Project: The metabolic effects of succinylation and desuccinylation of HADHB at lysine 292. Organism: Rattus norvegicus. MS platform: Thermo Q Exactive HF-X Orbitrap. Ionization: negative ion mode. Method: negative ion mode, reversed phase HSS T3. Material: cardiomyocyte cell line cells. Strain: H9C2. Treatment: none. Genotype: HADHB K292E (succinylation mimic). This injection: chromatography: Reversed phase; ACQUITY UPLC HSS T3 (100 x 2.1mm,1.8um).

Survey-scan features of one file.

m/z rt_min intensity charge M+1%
398.0162 2.01 4.0e5 - -
301.9433 2.01 3.8e5 - -
276.0608 2.02 4.5e6 1 9
300.1069 2.02 4.3e6 - -
437.2117 2.02 1.3e6 - -
458.0202 2.02 9.3e5 - -
459.1953 2.02 5.2e5 - -
337.0399 2.02 4.9e5 - -
309.4579 2.02 4.8e5 - -
377.0327 2.02 4.5e5 - -
428.0249 2.02 4.3e5 - -
334.0204 2.02 4.2e5 - -
154.0862 2.02 3.9e5 - -
146.0809 2.03 2.8e6 - -
675.0914 2.03 8.4e5 - -
119.0380 2.03 7.0e5 - -
382.1081 2.03 6.6e5 - -
436.0365 2.03 6.4e5 - -
281.0988 2.03 6.3e5 - -
303.0819 2.03 5.4e5 - -
158.1258 2.03 4.5e5 - -
257.2384 2.03 4.4e5 - -
111.0439 2.03 4.3e5 - -
186.8645 2.05 4.2e5 - -
79.9563 2.05 3.8e5 - -
110.8978 2.05 3.7e5 - -
195.8101 2.06 6.4e5 - -
449.2051 2.06 5.4e5 - -
314.9789 2.06 3.8e5 - -
122.0315 2.07 5.0e5 - -
297.9450 2.07 4.4e5 - -
210.9280 2.07 3.5e5 - -
194.9876 2.07 3.4e5 - -
297.4430 2.08 2.8e6 - -
271.4471 2.08 4.0e5 - -
169.0609 2.08 3.8e5 - -
514.2125 2.10 1.3e6 - -
199.0182 2.10 4.3e5 - -
245.1140 2.10 4.0e5 - -
127.0004 2.10 3.6e5 - -
118.9683 2.11 2.7e6 - -
150.8854 2.11 5.2e5 - -
143.0204 2.11 4.7e5 - -
390.1332 2.12 6.9e5 - -
96.9756 2.13 1.4e6 - -
103.0024 2.13 4.2e5 - -
148.9787 2.13 4.0e5 - -
163.0389 2.13 3.9e5 - -
284.4526 2.13 3.5e5 - -
132.0476 2.15 1.5e6 - -
348.0752 2.15 4.1e5 - -
403.5548 2.15 3.9e5 - -
529.9485 2.15 3.8e5 - -
180.0154 2.16 2.2e6 - -
92.0103 2.16 3.4e5 - -
312.0981 2.17 5.1e5 - -
175.0609 2.17 3.4e5 - -
372.1190 2.18 1.1e6 - -
155.0454 2.18 8.2e5 - -
177.0398 2.18 7.0e5 - -
410.0755 2.18 5.3e5 - -
180.9888 2.18 4.2e5 - -
157.0607 2.18 4.1e5 - -
179.0379 2.20 3.9e6 - -
197.0487 2.20 1.6e6 - -
320.1270 2.20 1.1e6 - -
383.5064 2.20 7.2e5 - -
382.0748 2.20 7.1e5 - -
768.0261 2.20 6.4e5 - -
426.0536 2.20 5.7e5 - -
268.1343 2.20 5.2e5 - -
135.0492 2.20 5.0e5 - -
326.0273 2.20 4.5e5 - -
213.1491 2.20 3.9e5 - -
146.0902 2.21 3.3e6 - -
386.0324 2.21 2.0e6 - -
230.0954 2.21 2.0e6 - -
448.0313 2.21 1.0e6 - -
670.3153 2.21 1.0e6 - -
162.1075 2.21 8.3e5 - -
521.2175 2.21 8.0e5 - -
206.1008 2.21 7.6e5 - -
127.0139 2.21 6.6e5 - -
282.0464 2.21 6.5e5 - -
289.1096 2.21 6.3e5 - -
152.0012 2.21 6.2e5 - -
739.0646 2.21 5.4e5 - -
80.9637 2.21 4.7e5 - -
366.1035 2.21 4.1e5 - -
106.0397 2.22 3.9e6 - -
109.0395 2.22 3.1e6 - -
438.2091 2.22 2.0e6 - -
497.1738 2.22 1.7e6 - -
416.2285 2.22 1.7e6 - -
95.0240 2.22 1.4e6 - -
147.0965 2.22 1.4e6 - -
559.1778 2.22 1.4e6 - -
176.0376 2.22 1.2e6 - -
240.1031 2.22 1.1e6 - -
164.1229 2.22 1.1e6 - -
